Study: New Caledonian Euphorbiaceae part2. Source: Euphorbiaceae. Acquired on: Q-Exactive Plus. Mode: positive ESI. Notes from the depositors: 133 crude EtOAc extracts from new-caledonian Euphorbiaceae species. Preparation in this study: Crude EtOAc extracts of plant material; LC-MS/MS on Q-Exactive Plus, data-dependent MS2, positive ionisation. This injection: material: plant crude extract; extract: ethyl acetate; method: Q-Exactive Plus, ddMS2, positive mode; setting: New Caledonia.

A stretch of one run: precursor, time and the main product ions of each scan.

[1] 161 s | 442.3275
below 10%	64.018 / 69.070 / 96.081 / 113.107 / 115.075 / 115.095 / 132.102 / 197.165 / 209.165 / 226.190 / 227.175 / 229.163 / 340.259 / 358.269
10-40%	228.159 / 245.185 / 341.242
above 40% of base peak	114.091

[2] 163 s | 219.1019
below 10%	150.951 / 170.072 / 192.962
10-40%	129.070 / 131.086 / 134.956 / 141.070 / 157.065 / 159.007 / 159.080 / 169.064 / 175.075 / 186.067 / 190.095
above 40% of base peak	174.068 / 189.091 / 201.091 / 219.101

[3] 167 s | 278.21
below 10%	61.011 / 96.081 / 113.107 / 115.095 / 209.165 / 227.175 / 228.159
10-40%	64.094 / 149.023
above 40% of base peak	114.091

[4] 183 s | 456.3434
below 10%	96.081 / 113.108 / 115.076 / 115.095 / 132.102 / 209.165 / 211.181 / 226.192 / 227.175 / 229.161 / 322.247 / 340.257 / 341.243 / 358.270 / 378.120
10-40%	228.159 / 245.186
above 40% of base peak	114.091

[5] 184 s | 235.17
10-40%	79.022 / 81.070 / 93.070 / 95.086 / 105.070 / 119.086 / 133.102 / 143.086 / 147.117 / 159.117 / 161.096 / 175.148 / 179.107 / 189.164 / 193.930 / 199.148 / 217.159
above 40% of base peak	235.169

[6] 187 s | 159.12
below 10%	97.008 / 113.964 / 114.972 / 117.935 / 125.961
10-40%	72.938 / 88.969 / 90.948 / 106.992 / 107.951 / 117.960 / 125.002 / 146.961 / 153.956 / 159.117
above 40% of base peak	55.935 / 128.951 / 135.945

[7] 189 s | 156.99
below 10%	53.940 / 61.011 / 72.938 / 92.948 / 110.071 / 113.964 / 114.965 / 116.005 / 126.955 / 130.008 / 133.950 / 133.974
10-40%	74.938 / 78.997 / 97.008
above 40% of base peak	106.992 / 115.964 / 125.002

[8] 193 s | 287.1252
below 10%	61.011
10-40%	263.903
above 40% of base peak	287.126

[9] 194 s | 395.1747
below 10%	57.071 / 85.065 / 96.081 / 99.100 / 183.157 / 214.028 / 293.107 / 294.090 / 312.120 / 329.198 / 395.173
10-40%	182.154
above 40% of base peak	98.097 / 311.117

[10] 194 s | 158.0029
below 10%	72.938 / 74.938 / 88.969 / 90.948 / 107.951 / 114.972 / 117.935 / 117.959 / 146.961 / 153.956
10-40%	55.935 / 78.997 / 97.008 / 115.964 / 128.951 / 135.945
above 40% of base peak	106.992 / 125.003

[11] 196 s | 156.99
below 10%	53.940 / 61.011 / 63.003 / 72.938 / 92.948 / 110.071 / 113.964 / 116.006 / 126.955 / 130.008 / 133.950 / 133.974
10-40%	74.938 / 78.997 / 97.008
above 40% of base peak	106.992 / 115.964 / 125.002

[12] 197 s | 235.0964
below 10%	57.070 / 95.086 / 107.086 / 133.101 / 175.148 / 179.107 / 189.163 / 191.070 / 221.076
10-40%	220.073
above 40% of base peak	235.096

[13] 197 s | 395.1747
below 10%	57.070 / 96.081 / 99.100 / 114.092 / 293.107 / 294.091 / 312.120 / 395.176
10-40%	182.154
above 40% of base peak	98.097 / 311.117

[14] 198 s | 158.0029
below 10%	72.938 / 74.938 / 88.969 / 90.948 / 107.951 / 114.972 / 117.935 / 117.959 / 146.961 / 153.956
10-40%	55.935 / 78.997 / 97.008 / 115.964 / 128.951 / 135.945
above 40% of base peak	106.992 / 125.002

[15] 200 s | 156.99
below 10%	53.940 / 60.987 / 61.011 / 63.003 / 72.938 / 92.948 / 110.071 / 113.964 / 116.005 / 126.955 / 133.950 / 133.975
10-40%	74.938 / 78.997 / 97.008
above 40% of base peak	106.992 / 115.964 / 125.002

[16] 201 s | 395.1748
below 10%	57.070 / 85.065 / 96.081 / 99.100 / 312.120 / 395.173
10-40%	182.154
above 40% of base peak	98.097 / 311.117

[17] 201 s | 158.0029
below 10%	72.938 / 74.938 / 88.969 / 90.948 / 107.951 / 114.972 / 117.935 / 117.960 / 146.961 / 153.956
10-40%	55.935 / 78.997 / 97.008 / 115.964 / 128.951 / 135.945
above 40% of base peak	106.992 / 125.003

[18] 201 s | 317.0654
below 10%	199.187 / 230.053 / 285.040
10-40%	198.185 / 257.044
above 40% of base peak	229.049

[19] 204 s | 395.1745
below 10%	57.071 / 85.065 / 96.081 / 99.100 / 147.117 / 294.091 / 312.119 / 395.175
10-40%	182.154
above 40% of base peak	98.097 / 311.117

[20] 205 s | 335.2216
10-40%	55.055 / 69.070 / 81.070 / 83.086 / 93.070 / 95.086 / 109.101 / 121.101 / 125.096 / 131.085 / 135.080 / 145.101 / 154.094 / 175.111 / 253.143
above 40% of base peak	107.086 / 111.081 / 153.091

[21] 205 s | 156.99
below 10%	53.940 / 61.011 / 63.003 / 72.938 / 92.948 / 110.072 / 113.964 / 116.005 / 126.955 / 130.008 / 133.950 / 133.975
10-40%	74.938 / 78.997 / 97.008
above 40% of base peak	106.992 / 115.964 / 125.003

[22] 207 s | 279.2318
10-40%	55.055 / 69.070 / 79.055 / 83.086 / 93.070 / 107.086 / 121.101 / 123.117 / 133.101 / 135.117 / 147.117 / 149.023 / 149.132 / 261.221
above 40% of base peak	67.055 / 81.070 / 95.086 / 109.101

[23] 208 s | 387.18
below 10%	71.930 / 116.964 / 182.039 / 331.134 / 352.165 / 368.162 / 370.175
10-40%	55.935 / 72.938 / 90.948 / 128.964 / 200.050 / 228.044 / 333.151 / 349.146
above 40% of base peak	351.161 / 367.157 / 369.172

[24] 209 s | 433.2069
below 10%	55.055 / 63.946 / 73.029 / 83.050 / 83.086 / 89.024 / 101.060 / 113.060 / 127.075 / 129.055 / 137.059 / 156.074 / 174.084 / 199.096 / 217.107
10-40%	111.044 / 173.081
above 40% of base peak	155.070

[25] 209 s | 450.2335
below 10%	55.055 / 83.049 / 95.085 / 101.060 / 111.080 / 121.102 / 127.076 / 129.054 / 156.073 / 199.097 / 261.134 / 345.154 / 389.179 / 433.208
10-40%	111.044 / 173.081 / 217.107
above 40% of base peak	155.070

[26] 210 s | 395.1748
below 10%	57.070 / 85.065 / 96.081 / 99.100 / 312.120 / 353.353 / 395.174
10-40%	182.154
above 40% of base peak	98.097 / 311.117

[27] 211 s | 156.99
below 10%	53.940 / 61.011 / 72.938 / 92.948 / 110.071 / 113.964 / 114.966 / 116.005 / 126.955 / 133.950 / 133.974 / 144.966
10-40%	74.938 / 78.997 / 97.008
above 40% of base peak	106.992 / 115.964 / 125.002

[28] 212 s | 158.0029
below 10%	72.938 / 74.938 / 88.969 / 90.948 / 107.951 / 114.972 / 117.935 / 117.959 / 146.961 / 153.956
10-40%	55.935 / 78.997 / 97.008 / 115.964 / 128.951 / 135.945
above 40% of base peak	106.992 / 125.002

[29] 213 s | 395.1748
below 10%	57.071 / 67.055 / 85.065 / 96.081 / 99.100 / 133.101 / 161.132 / 173.133 / 294.088 / 312.120 / 329.198 / 395.174
10-40%	63.975 / 182.154
above 40% of base peak	98.097 / 311.116

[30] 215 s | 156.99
below 10%	53.940 / 60.987 / 61.011 / 63.003 / 72.938 / 92.948 / 110.071 / 113.964 / 116.005 / 126.955 / 133.950 / 133.974
10-40%	74.938 / 78.997 / 97.008
above 40% of base peak	106.992 / 115.964 / 125.003

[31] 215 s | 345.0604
below 10%	229.049 / 270.013 / 286.043 / 299.017 / 301.036 / 302.039 / 312.026 / 315.043 / 316.017 / 329.029 / 332.042
10-40%	285.039 / 315.013 / 331.040
above 40% of base peak	313.034 / 314.037 / 330.036 / 345.060

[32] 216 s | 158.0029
below 10%	72.938 / 74.938 / 88.969 / 90.948 / 107.951 / 114.972 / 117.935 / 117.960 / 146.961 / 153.956
10-40%	55.935 / 78.997 / 97.008 / 115.964 / 128.951 / 135.945
above 40% of base peak	106.992 / 125.003

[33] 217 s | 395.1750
below 10%	57.070 / 69.070 / 85.065 / 95.086 / 96.081 / 99.100 / 107.086 / 119.085 / 147.117 / 294.090 / 312.118 / 395.172
10-40%	182.154
above 40% of base peak	98.097 / 311.117

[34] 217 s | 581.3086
below 10%	118.022 / 272.138 / 459.288 / 508.768 / 538.318
10-40%	273.147
above 40% of base peak	537.318 / 581.307

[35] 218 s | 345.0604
below 10%	270.015 / 286.010 / 286.045 / 301.033 / 302.039 / 312.027 / 313.109 / 329.028 / 331.040
10-40%	285.038 / 314.038 / 315.013
above 40% of base peak	313.034 / 330.036 / 345.060

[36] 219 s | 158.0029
below 10%	72.938 / 74.938 / 88.969 / 90.948 / 107.951 / 114.972 / 117.935 / 117.960 / 146.961 / 153.956
10-40%	55.935 / 78.997 / 97.008 / 115.964 / 128.951 / 135.945
above 40% of base peak	106.992 / 125.003

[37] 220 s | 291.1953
10-40%	55.055 / 69.071
above 40% of base peak	81.070 / 83.086 / 93.070 / 95.049 / 95.086 / 107.086 / 109.065 / 119.085 / 121.102 / 133.101 / 145.101 / 147.080 / 149.096 / 161.096 / 273.184 / 291.195

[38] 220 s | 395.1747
below 10%	57.070 / 85.065 / 96.081 / 99.100 / 133.101 / 159.117 / 293.109 / 294.091 / 312.120 / 395.171
10-40%	182.154
above 40% of base peak	98.097 / 311.117

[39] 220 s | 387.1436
below 10%	191.002 / 295.060 / 298.048 / 299.056 / 300.063 / 325.070 / 337.108 / 339.086 / 354.110 / 370.136 / 372.122
10-40%	64.050 / 285.075 / 314.074 / 369.133 / 387.143
above 40% of base peak	313.070

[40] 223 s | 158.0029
below 10%	72.938 / 74.938 / 88.969 / 90.948 / 107.951 / 114.972 / 117.935 / 117.960 / 146.961 / 153.956
10-40%	55.935 / 78.997 / 97.008 / 115.964 / 128.951 / 135.945
above 40% of base peak	106.992 / 125.003

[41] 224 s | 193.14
below 10%	72.045 / 91.055 / 100.076 / 109.065
10-40%	120.052 / 193.142
above 40% of base peak	119.049

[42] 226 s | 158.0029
below 10%	72.938 / 74.938 / 88.969 / 90.948 / 107.951 / 114.972 / 117.935 / 117.960 / 146.961 / 153.956
10-40%	55.935 / 78.997 / 97.008 / 115.964 / 128.951 / 135.945
above 40% of base peak	106.992 / 125.003

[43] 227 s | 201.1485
below 10%	55.055 / 58.074 / 67.055 / 69.070 / 81.070 / 83.086 / 103.076 / 145.102 / 155.974 / 159.117 / 177.957
10-40%	57.034 / 89.060 / 109.101 / 127.112 / 145.122 / 201.148
above 40% of base peak	57.071

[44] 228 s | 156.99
below 10%	53.940 / 61.011 / 72.938 / 92.948 / 110.072 / 113.964 / 114.967 / 116.005 / 126.956 / 133.035 / 133.950 / 133.975
10-40%	74.938 / 78.997 / 97.008
above 40% of base peak	106.992 / 115.964 / 125.003

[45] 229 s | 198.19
below 10%	55.055 / 69.070 / 74.097 / 81.070 / 83.086 / 97.101 / 100.076 / 106.992 / 109.065 / 125.003 / 167.060 / 174.985
10-40%	166.058
above 40% of base peak	165.054

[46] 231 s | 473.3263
10-40%	81.070 / 107.086 / 123.117 / 135.117 / 145.102 / 161.133 / 173.133 / 175.148 / 187.149 / 455.317
above 40% of base peak	95.086 / 109.101 / 119.086 / 121.101 / 133.101 / 147.117 / 159.117 / 473.326

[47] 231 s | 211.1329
10-40%	55.055 / 64.089 / 67.055 / 69.070 / 79.055 / 81.070 / 83.050 / 83.086 / 91.055 / 93.070 / 95.050 / 95.086 / 105.070 / 119.085 / 147.117 / 157.101 / 193.122
above 40% of base peak	81.034

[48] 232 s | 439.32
above 40% of base peak	81.070 / 85.065 / 95.086 / 107.086 / 109.101 / 119.086 / 121.101 / 133.101 / 135.117 / 145.101 / 147.117 / 159.117 / 161.132 / 173.132 / 187.148 / 199.148 / 421.309 / 439.320

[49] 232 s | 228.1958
below 10%	57.034 / 85.065 / 107.086 / 123.117 / 142.950
10-40%	55.055 / 69.070 / 83.086 / 93.070 / 97.102 / 119.086 / 133.101 / 175.148 / 212.065
above 40% of base peak	67.055 / 81.070 / 95.086 / 109.101

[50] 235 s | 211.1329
10-40%	55.055 / 67.055 / 79.055 / 81.070 / 91.055 / 93.070 / 95.050 / 95.086 / 97.102 / 105.070 / 119.086 / 133.101 / 147.117 / 157.101 / 193.122
above 40% of base peak	81.034 / 83.050 / 83.086

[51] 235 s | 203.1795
10-40%	69.070 / 81.070 / 93.070 / 105.070 / 121.101 / 133.101 / 145.102 / 161.132 / 162.973 / 175.148 / 180.984
above 40% of base peak	84.960 / 95.086 / 107.086 / 109.101 / 119.086 / 147.117 / 203.179

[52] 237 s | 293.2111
10-40%	55.055 / 67.055 / 69.070 / 71.086 / 79.055 / 81.070 / 93.070 / 95.049 / 107.086 / 109.101 / 119.086 / 121.102 / 133.101 / 137.096 / 275.199
above 40% of base peak	95.086 / 151.112 / 293.211

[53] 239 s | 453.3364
above 40% of base peak	81.070 / 95.086 / 107.086 / 109.101 / 119.086 / 121.101 / 133.101 / 135.117 / 145.101 / 147.117 / 149.132 / 159.117 / 161.133 / 173.133 / 175.148 / 187.148 / 189.163 / 201.164

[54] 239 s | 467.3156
10-40%	55.055 / 64.998 / 93.070 / 95.086 / 105.070 / 109.101 / 119.086 / 121.101 / 135.117 / 145.101 / 173.132 / 175.148 / 187.148
above 40% of base peak	83.050 / 107.086 / 133.101 / 147.117 / 159.117

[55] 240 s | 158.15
below 10%	72.938 / 76.933 / 88.969 / 90.948 / 102.092 / 107.951 / 114.972 / 146.961 / 153.956
10-40%	55.935 / 78.997 / 97.008 / 117.960 / 128.951 / 135.945 / 158.154
above 40% of base peak	106.992 / 125.003

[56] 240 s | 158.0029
below 10%	72.938 / 74.938 / 76.934 / 88.969 / 90.948 / 102.092 / 107.951 / 117.960 / 146.961 / 153.956
10-40%	55.935 / 78.998 / 97.008 / 115.964 / 128.951 / 135.945
above 40% of base peak	106.992 / 125.003

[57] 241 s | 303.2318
below 10%	81.070 / 83.086 / 107.086 / 109.101 / 119.086 / 121.101 / 133.101 / 145.101 / 147.117 / 159.117 / 173.133 / 205.159 / 243.211
10-40%	93.070 / 95.086 / 187.148 / 285.221
above 40% of base peak	303.231

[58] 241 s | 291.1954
10-40%	55.055 / 57.034 / 67.055 / 79.055 / 93.070 / 97.102 / 105.070 / 107.086 / 109.065 / 117.070 / 131.086 / 145.101 / 161.096 / 273.184
above 40% of base peak	81.070 / 119.086 / 135.080 / 147.080

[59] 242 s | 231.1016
10-40%	131.085 / 145.101 / 157.064 / 173.096 / 185.132 / 186.067 / 203.938 / 226.954
above 40% of base peak	63.937 / 129.070 / 141.070 / 143.085 / 169.064 / 171.080 / 173.060 / 187.075 / 199.075 / 201.091

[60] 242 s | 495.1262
below 10%	81.070 / 137.059 / 309.036 / 322.095 / 439.847
above 40% of base peak	63.897 / 63.900 / 495.126

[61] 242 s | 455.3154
above 40% of base peak	63.977 / 81.070 / 85.065 / 95.086 / 107.086 / 109.101 / 119.086 / 121.101 / 133.101 / 135.117 / 145.101 / 147.117 / 159.117 / 161.132 / 171.117 / 173.132 / 187.148 / 203.143

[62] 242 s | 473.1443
below 10%	63.987 / 95.086 / 121.101 / 133.101 / 150.027 / 194.053 / 219.065 / 342.069 / 360.079 / 386.094 / 473.146
10-40%	175.039 / 359.076 / 429.118
above 40% of base peak	149.023 / 193.049 / 341.065 / 385.092

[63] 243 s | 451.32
10-40%	157.101 / 433.310
above 40% of base peak	81.070 / 95.086 / 107.086 / 109.101 / 119.086 / 121.101 / 133.101 / 145.101 / 147.117 / 159.117 / 161.132 / 171.117 / 173.132 / 175.148 / 185.132 / 187.148

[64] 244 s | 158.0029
below 10%	72.938 / 74.938 / 76.934 / 88.969 / 90.948 / 102.092 / 107.951 / 146.961 / 153.956
10-40%	55.935 / 78.998 / 97.008 / 115.964 / 117.960 / 128.951 / 135.945
above 40% of base peak	106.992 / 125.003

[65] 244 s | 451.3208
above 40% of base peak	81.070 / 95.086 / 107.086 / 109.101 / 119.086 / 121.101 / 133.101 / 135.117 / 145.101 / 147.117 / 157.101 / 159.117 / 161.132 / 171.117 / 173.132 / 175.148 / 185.132 / 187.148

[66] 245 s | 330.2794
below 10%	205.146
10-40%	275.220 / 330.279
above 40% of base peak	274.216

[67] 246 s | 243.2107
10-40%	67.055 / 81.071 / 93.070 / 95.086 / 107.086 / 109.102 / 119.086 / 131.086 / 133.101 / 135.117 / 145.101 / 159.117 / 173.132 / 187.148
above 40% of base peak	121.101 / 147.117 / 161.132 / 243.211

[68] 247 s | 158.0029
below 10%	72.938 / 74.938 / 76.934 / 88.969 / 90.948 / 102.092 / 107.951 / 146.961 / 153.956
10-40%	55.935 / 78.998 / 97.008 / 115.964 / 117.960 / 128.951 / 135.945
above 40% of base peak	106.992 / 125.003

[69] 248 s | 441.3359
10-40%	69.070 / 83.050 / 145.101 / 159.117 / 161.132 / 163.148 / 173.133 / 187.148 / 189.164
above 40% of base peak	81.070 / 95.086 / 107.086 / 109.101 / 119.086 / 121.101 / 123.117 / 133.101 / 147.117

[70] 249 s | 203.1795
below 10%	67.055 / 69.070 / 123.117 / 175.148 / 180.984
10-40%	81.070 / 84.960 / 93.070 / 105.070 / 107.086 / 109.101 / 119.086 / 121.101 / 133.101 / 161.132
above 40% of base peak	95.086 / 147.117 / 203.179

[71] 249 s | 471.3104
10-40%	123.117 / 151.112 / 171.117 / 175.149 / 187.148
above 40% of base peak	81.070 / 95.086 / 101.060 / 107.086 / 109.101 / 119.086 / 121.101 / 133.101 / 145.101 / 147.116 / 159.117 / 161.132 / 173.132

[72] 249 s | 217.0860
below 10%	130.073 / 143.049 / 158.068 / 186.067 / 189.091 / 200.079
10-40%	131.086 / 141.070 / 157.011 / 159.080 / 169.065 / 173.060 / 188.079 / 199.075
above 40% of base peak	129.070 / 157.065 / 187.075 / 217.086

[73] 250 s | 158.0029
below 10%	72.938 / 74.938 / 76.933 / 88.969 / 90.948 / 102.092 / 107.951 / 114.972 / 146.961
10-40%	55.935 / 78.997 / 97.008 / 115.964 / 117.960 / 128.951 / 135.945
above 40% of base peak	106.992 / 125.003

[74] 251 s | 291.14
below 10%	91.055 / 95.049 / 107.086 / 133.102 / 145.101
10-40%	67.055 / 79.055 / 81.070 / 93.070 / 107.049 / 119.085 / 165.091
above 40% of base peak	291.140
